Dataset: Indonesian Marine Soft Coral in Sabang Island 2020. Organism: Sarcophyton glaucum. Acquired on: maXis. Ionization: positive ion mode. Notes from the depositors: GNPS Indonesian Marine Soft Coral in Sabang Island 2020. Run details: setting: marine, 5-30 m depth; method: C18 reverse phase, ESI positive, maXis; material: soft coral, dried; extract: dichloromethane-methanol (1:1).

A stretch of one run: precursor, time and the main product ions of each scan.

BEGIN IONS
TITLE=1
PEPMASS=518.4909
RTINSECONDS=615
79.0198 2
83.0506 2
91.0210 2
93.0366 2
95.0522 4
96.0524 1
107.0531 2
119.0545 2
121.0711 2
123.0139 2
123.0549 1
133.0741 3
135.0891 1
163.1246 2
175.0886 2
177.1413 1
179.0452 2
181.0663 1
209.0574 2
245.2146 2
250.2394 10
251.2373 3
256.2461 2
262.2381 100
263.2411 24
264.2516 2
265.0892 2
280.2502 21
281.2543 7
333.1593 2
334.1731 1
349.1914 1
515.3571 3
515.4434 2
516.3696 2
518.4897 2
END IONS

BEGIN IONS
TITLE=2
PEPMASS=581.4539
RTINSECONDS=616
95.0516 4
107.0547 3
123.0507 4
133.0723 5
145.0770 4
147.0907 5
149.1067 4
151.0843 6
159.0903 4
181.0631 4
187.1220 4
195.0786 4
221.0972 3
235.1136 5
237.0932 4
262.2380 4
269.2121 4
282.2645 5
295.1062 4
307.1911 6
308.1974 3
323.1871 29
324.1908 7
325.2027 90
326.2075 22
327.2120 12
563.4419 4
578.4338 9
578.5927 14
578.6619 5
579.2869 5
579.3416 6
579.4357 89
579.5936 6
579.6591 4
581.4526 100
END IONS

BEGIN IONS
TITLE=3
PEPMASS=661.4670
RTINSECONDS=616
109.0712 4
137.0300 4
147.9933 4
153.0285 4
165.0720 4
179.0461 6
194.0682 4
207.0459 9
225.0581 28
251.1096 6
255.1073 4
299.1896 4
323.1873 4
341.1534 4
374.2343 5
377.1920 6
403.2457 4
407.2155 4
407.2533 6
439.2001 6
489.3169 7
540.4724 5
546.3647 8
549.3350 8
550.3433 6
558.4834 4
599.4691 5
600.4608 8
601.4521 6
602.4524 6
603.4619 5
658.5070 33
658.5858 5
659.3692 6
659.5109 42
661.4664 100
END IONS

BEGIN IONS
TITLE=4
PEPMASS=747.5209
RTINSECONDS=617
111.0512 2
147.0915 2
161.1087 2
181.0625 2
184.0516 31
185.0520 2
313.2632 3
321.1620 3
323.1870 3
329.1431 2
335.1751 5
341.2028 4
347.2505 3
353.1964 4
431.2455 5
491.2764 22
492.2731 6
493.2881 5
497.3084 4
577.4165 3
581.4509 3
583.4681 3
597.4863 2
611.4581 3
614.5182 3
687.5040 7
688.5115 5
689.5087 3
743.5409 3
744.0469 6
744.5302 10
744.5586 12
745.0492 5
745.4164 5
745.5715 12
747.5192 100
END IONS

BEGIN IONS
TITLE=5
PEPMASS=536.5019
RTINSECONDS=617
81.0366 4
95.0540 8
107.0535 5
109.0714 13
119.0569 4
121.0731 11
123.0137 5
123.0895 10
133.0731 6
135.0906 11
145.0755 4
149.1079 4
153.1037 4
157.0801 4
161.1081 8
163.1244 6
175.1259 7
177.1416 29
189.1476 4
197.1098 4
203.1614 4
237.0923 4
245.2082 11
250.2358 14
262.2381 100
263.2410 23
280.2500 16
281.1347 6
281.2576 8
282.2680 18
283.1899 4
283.2661 5
299.2943 5
351.1715 4
533.3259 4
533.3907 6
END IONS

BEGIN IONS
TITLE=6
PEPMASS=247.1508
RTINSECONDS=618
65.9972 6
118.9431 6
124.0590 100
125.0621 5
135.9454 6
148.0610 18
165.0900 12
END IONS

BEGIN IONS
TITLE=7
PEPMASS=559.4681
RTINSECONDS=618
303.2173 14
304.2212 3
305.2307 1
557.4510 2
559.4678 100
END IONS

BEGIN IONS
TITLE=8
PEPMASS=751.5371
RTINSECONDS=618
84.9941 1
96.9949 1
109.0706 1
160.9949 1
161.1116 1
184.0538 1
211.0803 1
216.9044 1
237.0913 1
313.2607 2
314.2709 1
361.2636 1
383.3476 1
437.1839 1
474.3150 1
475.3164 1
491.2639 1
493.2892 2
495.2885 7
496.2958 2
497.3036 15
498.3098 3
499.3146 1
559.4601 1
581.4492 1
583.4753 1
599.4977 2
600.5090 1
614.5112 2
615.5184 1
696.5121 1
748.5214 2
748.5914 1
749.4088 1
749.5323 9
751.5356 100
END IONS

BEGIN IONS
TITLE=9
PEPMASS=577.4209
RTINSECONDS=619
83.0503 5
105.0381 14
107.0548 5
109.0679 5
119.0554 16
121.0733 7
123.0875 4
148.0993 5
159.0949 7
161.1067 5
169.0816 5
173.1069 5
177.1394 5
183.0946 10
197.1076 5
199.1275 5
211.1322 6
237.0920 5
281.1165 5
282.2623 7
297.1794 6
301.1994 7
319.1778 6
321.1723 70
322.1718 16
323.1877 45
324.1937 13
325.2003 16
327.2208 6
407.2338 5
438.1841 7
574.4497 15
575.3046 6
575.4008 24
575.4603 31
577.4211 100
END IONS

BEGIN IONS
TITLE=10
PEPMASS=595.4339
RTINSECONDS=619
95.0561 5
121.0354 5
123.0122 4
145.0768 8
192.1506 4
237.0920 5
251.1112 4
257.2152 12
262.2332 4
274.2362 6
275.2223 5
277.1648 4
309.1543 5
309.2075 7
323.1274 4
327.3235 4
337.1696 31
338.1716 10
339.1860 17
339.2184 22
341.2018 10
342.2353 4
343.2140 9
351.1682 4
355.1747 4
527.4050 4
537.4263 8
539.4429 8
592.4507 5
592.5611 8
592.6698 9
593.2885 5
593.3233 5
593.4295 16
593.6754 8
595.4355 100
END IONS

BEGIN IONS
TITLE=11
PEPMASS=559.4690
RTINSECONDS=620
90.9423 2
107.0540 2
109.0698 1
119.0593 1
123.0155 1
123.0523 2
124.0182 1
133.0744 1
135.0880 2
137.0339 1
137.0696 1
139.0489 1
145.0767 1
151.0861 2
159.0935 2
161.1113 1
169.0611 1
171.0944 1
177.0684 1
181.0637 1
193.0588 1
195.0847 1
235.1158 2
255.1060 1
301.1656 1
301.1987 3
303.2171 16
304.2240 3
305.2265 2
307.1971 1
319.1790 1
501.3790 1
556.4438 3
557.2959 1
557.4484 10
559.4676 100
END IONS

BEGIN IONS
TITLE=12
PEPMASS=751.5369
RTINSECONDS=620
109.0712 1
149.1046 2
181.0589 2
184.0507 2
204.1335 1
209.0590 1
239.2153 3
313.2615 2
320.1397 2
323.2552 2
327.2414 1
341.1987 2
361.2716 2
384.3641 3
392.2852 2
395.1884 2
397.1781 1
409.2140 1
491.2826 2
495.2931 10
496.2918 3
497.3063 15
498.3072 5
499.3153 2
579.3124 1
598.4908 2
599.4980 7
600.5024 4
689.5204 2
690.4969 2
747.5196 2
748.5183 7
748.5953 2
749.4573 3
749.5394 10
751.5353 100
END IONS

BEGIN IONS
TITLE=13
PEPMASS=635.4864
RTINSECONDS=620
107.0542 2
123.0131 2
135.0854 1
137.0300 3
177.1053 1
187.1261 1
195.0770 1
211.0793 2
225.0609 1
269.1413 1
295.1389 1
303.2161 1
321.1688 1
323.1294 1
323.1853 1
325.2055 1
353.2202 7
354.2267 2
363.1768 1
367.1811 2
368.1844 2
369.1868 1
379.2164 2
380.2068 1
381.1967 4
382.2239 1
570.4826 2
572.4967 2
606.6196 1
614.4844 2
615.4789 2
632.4902 5
633.3622 2
633.4623 5
633.5008 5
635.4869 100
END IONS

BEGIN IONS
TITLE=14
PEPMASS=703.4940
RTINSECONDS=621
109.0706 1
147.0918 1
171.0177 1
184.0538 1
299.1871 2
347.2499 1
352.3144 1
371.2484 1
384.2406 1
393.1979 2
416.3133 1
417.3156 1
430.3356 1
444.2468 1
445.2316 1
447.2443 17
448.2502 6
449.2554 1
551.3255 1
553.4529 2
555.4382 6
556.4419 2
581.4557 1
640.5018 1
641.4714 2
642.4955 1
683.5237 4
684.5253 1
700.5362 1
701.4397 1
701.5348 8
701.6086 1
703.4932 100
END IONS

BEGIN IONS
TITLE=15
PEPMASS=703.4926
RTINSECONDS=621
123.0137 1
242.1481 1
299.1859 2
347.2475 1
352.3134 1
371.2470 1
393.1943 1
416.3157 1
430.3329 1
447.2460 16
448.2488 4
449.2565 1
555.4399 5
556.4426 2
557.4451 1
581.4502 1
641.4757 1
683.5266 1
684.5236 1
700.5206 1
701.5320 4
703.4923 100
END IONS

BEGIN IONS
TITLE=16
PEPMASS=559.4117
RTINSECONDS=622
95.0513 1
119.0574 2
121.0728 2
123.0116 1
133.0739 3
137.0331 1
143.0625 1
145.0770 2
147.0885 1
155.0441 1
159.0924 5
160.0983 1
171.0936 2
173.1144 2
181.0622 2
183.0985 2
199.1289 1
201.1054 1
209.0571 1
211.1285 2
213.1433 1
221.0977 1
227.1611 1
235.1193 1
239.0953 1
289.1675 1
301.1630 3
303.1844 2
303.2193 3
304.2235 2
307.1913 3
309.2047 2
341.1918 1
557.2988 1
557.4389 8
559.4112 100
END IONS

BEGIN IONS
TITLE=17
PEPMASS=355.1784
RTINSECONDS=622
123.0177 6
181.0650 10
184.8639 5
207.0835 7
209.0613 8
221.0905 6
223.0740 11
230.1230 6
265.1246 8
353.1448 5
355.1781 100
END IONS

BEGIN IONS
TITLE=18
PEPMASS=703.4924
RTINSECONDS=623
95.0536 1
147.0891 1
172.9980 1
255.2010 1
277.1696 1
299.1868 2
347.2470 2
362.2729 1
372.2534 1
374.2948 1
393.1974 2
394.1997 1
430.3318 2
438.2987 1
447.2448 20
448.2492 6
449.2597 2
450.2628 1
555.4379 7
556.4410 2
581.4582 1
642.4674 1
642.5388 1
683.5251 2
684.5269 1
700.4976 1
700.5652 1
701.5356 4
703.4917 100
END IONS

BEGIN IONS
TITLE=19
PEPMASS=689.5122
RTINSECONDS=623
101.0409 1
107.0178 1
111.0130 1
121.0328 1
124.0551 1
137.0308 2
197.0592 1
280.1309 1
281.2352 1
349.2079 1
355.1795 1
369.1824 1
371.1738 1
372.2830 1
403.2325 2
404.2347 1
432.2553 1
433.2669 23
434.2682 8
435.2757 1
436.2746 2
553.4224 1
567.4720 1
568.4736 1
605.4518 5
606.4524 2
626.5137 1
627.4923 5
628.5093 1
686.0100 3
686.3082 1
686.4426 5
686.5057 5
687.3172 1
687.5162 11
689.5120 100
END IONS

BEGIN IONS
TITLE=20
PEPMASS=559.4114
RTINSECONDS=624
81.0354 1
93.0363 2
97.0320 1
105.0411 1
119.0553 3
133.0736 1
143.0585 2
159.0950 2
173.1114 5
175.1209 2
179.0422 1
181.0636 2
187.1263 2
193.0622 1
197.0581 2
199.1326 2
217.1795 1
239.0685 1
253.0884 1
275.1879 1
293.1233 1
301.1693 2
301.2087 1
302.2732 2
303.1838 3
303.2173 17
304.1882 2
305.1626 2
305.1921 2
305.2262 2
307.1900 5
308.1933 2
556.4391 3
557.2661 1
557.4161 8
559.4114 100
END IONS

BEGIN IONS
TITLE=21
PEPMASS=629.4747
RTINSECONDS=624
95.0527 1
121.0715 1
181.0242 1
193.0595 1
194.0666 1
237.0931 1
247.1511 3
253.1820 1
263.1429 1
265.1632 7
266.1664 1
293.1595 2
311.1332 1
343.2165 1
355.0596 1
361.2668 1
370.2359 1
371.2105 9
372.2146 2
373.2256 1
374.2489 1
405.2904 6
406.2930 2
437.1880 1
489.3408 1
559.4090 1
567.4794 1
611.4670 2
612.4657 1
613.4819 1
626.4724 1
626.5329 3
627.3218 1
627.4665 7
627.9600 1
629.4755 100
END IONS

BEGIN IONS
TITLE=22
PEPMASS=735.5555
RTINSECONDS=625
111.0894 1
123.0876 1
137.0318 1
159.0945 1
161.1084 1
165.0683 1
177.1052 1
181.0605 1
209.0580 1
217.1746 1
285.2421 1
331.1794 1
361.2652 1
369.3474 1
377.1986 2
378.2107 1
383.3541 1
384.3595 2
417.2920 1
449.2620 4
450.2609 1
451.2764 23
452.2822 5
453.2800 2
575.4343 1
599.5041 1
633.4891 1
673.5422 1
674.5626 1
732.5139 1
732.5504 1
732.6237 1
733.3673 1
733.5400 17
733.6403 1
735.5548 100
END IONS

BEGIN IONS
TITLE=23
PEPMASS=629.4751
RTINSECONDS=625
123.0137 3
123.0882 2
131.0564 2
181.0623 4
221.0974 2
247.1508 6
253.0880 3
265.0855 3
265.1622 7
267.1070 3
285.1687 3
293.1560 4
297.1699 2
297.1969 3
299.0456 2
309.1563 2
341.1972 3
343.2097 3
355.0639 2
355.1710 2
371.2105 54
372.2124 21
373.2241 14
374.2267 3
405.2888 6
474.3089 4
530.3730 4
572.5064 2
586.4482 3
611.4579 2
612.4745 2
626.3137 2
626.4808 5
626.5332 10
627.4612 26
629.4768 100
END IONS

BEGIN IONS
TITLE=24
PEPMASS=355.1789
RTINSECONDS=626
123.0120 7
124.9937 8
129.0326 6
181.0235 6
181.0607 9
209.0581 6
231.1292 6
234.1597 5
237.0860 7
265.1283 8
267.1054 7
295.1003 15
295.1372 11
297.1219 6
353.1535 16
355.1775 100
END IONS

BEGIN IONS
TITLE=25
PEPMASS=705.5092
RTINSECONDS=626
97.0687 1
165.0678 1
172.9976 1
374.2952 1
438.2946 4
447.2471 5
448.2508 2
449.2609 100
450.2646 29
451.2696 4
495.2629 2
607.3851 2
642.5522 3
643.5468 2
644.5562 1
663.4517 1
702.5093 1
702.5665 1
703.4911 9
705.5052 4
END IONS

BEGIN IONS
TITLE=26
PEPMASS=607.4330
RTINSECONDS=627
105.0384 3
119.0571 3
123.0151 2
133.0739 3
135.0909 2
145.0766 4
147.0925 3
155.0593 3
157.0760 3
159.0912 2
165.0661 3
171.0947 6
179.0474 2
181.0792 7
183.0990 3
185.1090 3
189.1090 3
195.0943 4
209.1136 3
213.1452 2
251.1633 5
269.1756 4
277.1692 3
279.1597 5
297.1725 5
351.1833 100
352.1856 28
353.1973 14
354.1967 3
355.2130 8
604.4973 8
605.3531 2
605.4065 5
605.4692 5
605.4984 4
607.4324 45
END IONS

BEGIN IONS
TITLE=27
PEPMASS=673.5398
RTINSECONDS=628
123.0515 1
135.0909 1
147.0921 1
161.1087 1
187.1276 1
255.1929 1
277.1599 1
351.1818 1
375.2439 3
376.2585 1
381.3415 1
417.3041 1
604.5237 1
613.5503 1
614.5543 1
645.5539 1
646.5466 1
670.5305 1
671.4788 2
671.5630 3
673.5394 100
END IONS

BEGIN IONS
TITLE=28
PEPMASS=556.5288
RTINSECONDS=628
95.0541 5
109.0702 3
119.0572 4
123.0873 2
135.0907 3
147.0918 3
159.0937 2
173.1089 3
187.1293 3
199.1277 2
211.1285 4
219.1895 2
240.2517 3
254.2322 3
254.2688 10
255.2737 2
266.2706 56
267.1935 2
267.2712 13
272.2449 17
273.2499 4
284.2822 67
285.2829 13
301.2008 2
302.2038 2
302.2906 5
303.2160 4
326.2333 3
520.5081 9
521.5026 4
538.5176 100
539.5210 46
540.5233 7
553.4193 2
554.4557 4
556.5291 4
END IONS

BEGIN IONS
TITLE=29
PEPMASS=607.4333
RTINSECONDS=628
107.0543 3
109.0703 5
123.0862 3
145.0739 4
157.0775 3
159.0945 7
161.1070 4
165.0664 5
171.0896 3
183.0943 3
185.1105 3
195.0948 3
199.0916 3
209.1121 6
251.1668 3
277.1343 3
279.1628 4
281.1826 3
294.2706 3
299.1935 3
325.2009 4
327.2167 5
331.2616 3
349.2068 3
351.1835 100
352.1887 22
353.1995 26
354.2122 4
355.2138 14
381.1801 3
549.4225 4
604.4904 10
605.3233 6
605.4534 11
605.4962 9
607.4323 46
END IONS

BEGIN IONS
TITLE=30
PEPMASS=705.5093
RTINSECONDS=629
81.0350 5
84.9932 6
93.0368 5
97.0686 5
149.1067 9
155.0437 5
165.0676 12
172.9981 22
184.0496 9
255.1978 11
355.0585 5
359.2760 7
429.2312 5
438.2948 13
447.2461 49
448.2525 17
449.2628 100
450.2647 40
451.2663 7
451.3053 9
454.2895 10
495.2652 9
554.4510 5
607.3849 6
639.5137 9
642.5209 5
643.5490 11
685.5415 6
687.5742 6
702.4474 9
702.5172 15
702.5692 23
703.4130 6
703.4929 48
703.5589 21
705.5067 26
END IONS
